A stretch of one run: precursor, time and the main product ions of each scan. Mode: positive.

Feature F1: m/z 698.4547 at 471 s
87.050:12 203.131:3 261.169:2 299.066:2 355.072:3 675.459:4 675.959:4 698.453:100

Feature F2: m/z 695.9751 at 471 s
87.050:100 140.072:20 175.135:20 203.130:50 229.152:21 341.193:18 475.294:22 675.453:44 693.447:21 694.454:18

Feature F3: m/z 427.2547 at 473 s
179.005:45 180.985:28 182.999:19 195.000:65 196.981:21 197.016:100 198.995:42 210.993:29 213.010:83 214.990:37 229.005:67 232.999:27 247.017:33 247.065:18 265.076:65 279.093:19 281.073:40 427.253:93

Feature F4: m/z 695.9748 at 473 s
87.050:100 117.098:17 675.457:22 676.462:15 693.451:21

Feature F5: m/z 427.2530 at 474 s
164.991:36 179.004:67 180.984:34 182.999:25 194.999:57 196.978:32 197.014:84 198.996:51 210.994:40 213.009:100 214.011:25 214.989:56 229.004:65 233.001:22 247.016:34 265.075:48 281.072:37 427.253:93

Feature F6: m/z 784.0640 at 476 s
81.037:19 117.095:100 118.101:21 157.126:20 175.138:88 186.124:23 233.174:43

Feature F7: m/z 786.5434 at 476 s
87.051:1 117.095:7 157.106:2 175.138:4 176.140:1 186.128:3 215.146:1 233.177:3 255.162:1 331.210:1 786.542:100

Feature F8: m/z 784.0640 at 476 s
117.095:100 175.138:85 176.142:15 186.129:52 215.151:14 233.179:55 244.167:14 255.157:14 291.215:24 313.217:16 331.206:14 389.252:21

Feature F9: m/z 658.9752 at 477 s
81.036:22 115.080:25 136.068:24 157.125:100 215.166:37 429.282:23

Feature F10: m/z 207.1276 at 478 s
83.066:37 124.091:24 148.092:100 149.075:5 149.094:13 150.070:8 165.118:50 166.103:13

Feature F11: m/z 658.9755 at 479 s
157.126:100

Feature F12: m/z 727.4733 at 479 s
87.050:10 203.131:4 685.425:2 704.462:2 704.966:4 727.474:100

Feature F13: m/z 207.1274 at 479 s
66.041:5 83.066:53 84.048:6 124.090:26 148.091:100 149.092:10 165.117:49 166.103:8

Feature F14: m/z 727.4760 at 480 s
87.050:15 200.130:3 203.131:4 261.175:4 685.437:3 704.467:4 707.464:2 727.477:100

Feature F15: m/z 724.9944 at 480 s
87.050:100 88.052:24 704.471:21 704.981:21

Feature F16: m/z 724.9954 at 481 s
87.050:100 117.094:24 203.131:49 417.253:21 722.492:22

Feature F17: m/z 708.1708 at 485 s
223.068:23 224.068:31 225.068:17 286.013:16 287.013:17 299.059:18 300.065:19 301.063:25 355.073:32 356.073:43 357.068:52 358.070:24 359.066:16 360.030:17 361.027:24 362.030:17 373.104:19 708.170:100

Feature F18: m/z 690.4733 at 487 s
157.125:4 284.811:2 686.794:7 687.136:11 687.479:16 687.811:6 688.157:2 690.474:100

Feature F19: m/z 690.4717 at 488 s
117.096:2 157.126:3 215.157:2 686.805:6 687.136:16 687.474:10 687.807:6 690.473:100

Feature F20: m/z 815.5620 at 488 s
117.096:6 175.136:6 186.128:4 233.175:2 429.285:2 815.564:100

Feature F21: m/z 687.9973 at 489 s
99.085:28 117.094:20 157.126:100 175.136:23 190.906:28 215.167:35 225.049:23 233.174:27 299.052:19 355.074:53 685.435:23

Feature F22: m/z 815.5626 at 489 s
117.095:6 175.138:5 186.130:2 215.151:1 233.176:3 291.221:2 313.204:2 371.244:1 815.563:100

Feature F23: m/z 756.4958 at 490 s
87.048:10 229.146:3 756.496:100

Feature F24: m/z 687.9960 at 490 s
87.053:27 99.086:28 157.128:100 190.907:68 355.068:31 685.437:27 686.142:36 686.478:32

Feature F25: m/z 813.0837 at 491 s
117.096:74 157.108:22 175.137:100 186.128:29 215.150:21 233.176:42 255.163:17 313.202:17

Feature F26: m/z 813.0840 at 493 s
115.080:40 117.095:55 175.137:100 186.128:64 233.178:37 284.812:23 679.465:26

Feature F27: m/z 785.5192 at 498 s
87.050:15 190.906:5 200.127:5 203.132:5 783.547:5 785.515:100

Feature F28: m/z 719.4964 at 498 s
157.126:5 190.907:4 215.169:3 495.270:4 719.496:100

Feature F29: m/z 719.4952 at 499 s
87.048:3 99.087:3 157.129:4 607.385:3 663.467:4 719.495:100

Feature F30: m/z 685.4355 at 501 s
190.908:3 685.438:100

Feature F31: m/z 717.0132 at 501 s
99.085:69 157.127:100 215.166:51

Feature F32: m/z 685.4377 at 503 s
190.899:2 685.436:100

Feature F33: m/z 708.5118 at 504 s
439.201:14 495.267:55 496.272:22 497.280:9 551.330:79 552.334:42 553.335:9 607.393:100 608.395:44 609.400:9 663.454:71 664.456:24 665.464:8 704.972:20 705.467:16 706.149:58 706.485:76 706.823:36

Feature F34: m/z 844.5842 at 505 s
117.096:8 175.135:5 176.140:4 233.172:4 844.584:100

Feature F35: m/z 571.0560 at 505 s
570.040:13 570.722:100 571.053:70 571.388:20

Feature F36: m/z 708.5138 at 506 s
439.199:10 495.266:71 496.272:24 551.331:100 552.332:38 553.335:7 607.389:78 608.396:45 609.397:7 663.456:72 664.454:26 665.454:8 704.977:11 705.473:22 705.818:7 706.149:67 706.487:71 706.819:46

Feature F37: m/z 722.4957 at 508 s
439.206:7 495.266:23 496.269:10 551.326:31 552.333:17 553.336:3 607.391:48 608.397:15 609.405:3 663.455:27 664.457:10 685.439:100 686.440:18 719.496:12 719.998:12 720.495:4

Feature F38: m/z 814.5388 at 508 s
87.049:10 203.133:6 204.139:5 814.538:100

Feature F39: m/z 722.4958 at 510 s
495.265:22 496.272:6 551.330:38 552.331:16 607.393:40 608.399:16 663.457:33 664.458:14 665.462:3 685.315:4 685.436:100 686.439:15 719.496:7

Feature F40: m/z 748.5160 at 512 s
157.128:3 748.517:100

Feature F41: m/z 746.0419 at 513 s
87.051:58 157.127:100 663.450:57

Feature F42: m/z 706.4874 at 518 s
117.095:9 175.132:7 299.065:9 355.073:9 356.073:10 357.072:5 495.261:6 551.330:11 607.393:12 663.455:13 704.474:7 706.486:100

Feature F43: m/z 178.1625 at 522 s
94.072:5 121.091:5 134.102:8 148.115:18 149.124:100 150.128:5 178.162:49

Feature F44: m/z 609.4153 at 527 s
117.096:3 609.414:100

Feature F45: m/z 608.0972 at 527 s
117.097:67 175.138:76 190.904:49 233.178:67 605.397:100 606.414:70

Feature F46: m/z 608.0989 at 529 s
117.096:89 175.137:97 233.179:100 605.383:100 605.429:63

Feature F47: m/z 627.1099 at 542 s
117.093:10 175.138:26 223.061:11 225.045:13 285.013:21 299.060:16 355.074:42 356.075:12 359.028:10 371.101:11 624.033:100 625.034:17

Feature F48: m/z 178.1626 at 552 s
135.108:7 136.119:4 148.116:17 149.124:100 150.128:14 178.162:60

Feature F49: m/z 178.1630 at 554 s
134.101:7 135.111:7 148.113:15 149.125:100 150.129:18 178.163:82

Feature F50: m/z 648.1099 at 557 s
175.135:5 608.422:100 609.427:43 610.426:9 628.777:4 646.424:7 648.113:73

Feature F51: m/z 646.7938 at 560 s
115.080:17 117.100:26 175.139:33 233.180:16 371.248:14 389.249:16 608.421:100

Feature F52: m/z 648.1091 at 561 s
117.097:4 175.136:10 233.181:4 313.199:2 608.422:4 609.435:2 646.430:3 648.109:100

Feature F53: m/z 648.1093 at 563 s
81.036:2 117.096:5 175.137:5 186.128:4 233.179:2 255.153:1 313.203:3 389.252:2 429.278:1 583.391:3 608.424:3 609.429:2 646.437:2 648.110:100

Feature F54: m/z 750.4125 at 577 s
158.967:4 216.925:10 226.954:15 352.905:4 410.858:3 420.882:3 709.381:100 710.384:45 711.380:50 712.380:15

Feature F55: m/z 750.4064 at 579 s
216.925:8 226.955:11 709.381:100 710.384:39 711.382:40 712.384:15

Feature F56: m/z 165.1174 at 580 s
66.041:7 83.066:8 107.065:56 108.069:7 123.083:5 124.091:100 125.094:6 148.091:15

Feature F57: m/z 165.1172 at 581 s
66.040:7 83.066:12 107.066:56 123.091:4 124.091:100 125.095:7 148.091:9

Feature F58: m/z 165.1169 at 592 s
84.965:100 85.943:5 102.972:16 103.059:7 107.065:7 118.930:6 119.956:5 120.086:6 124.091:19

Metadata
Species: Staphylococcus aureus
Acquired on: maXis
Preparation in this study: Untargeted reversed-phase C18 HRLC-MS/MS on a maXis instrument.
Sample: method: RP-C18 untargeted HRLC-MS/MS, maXis; medium: CA-MHB
Title: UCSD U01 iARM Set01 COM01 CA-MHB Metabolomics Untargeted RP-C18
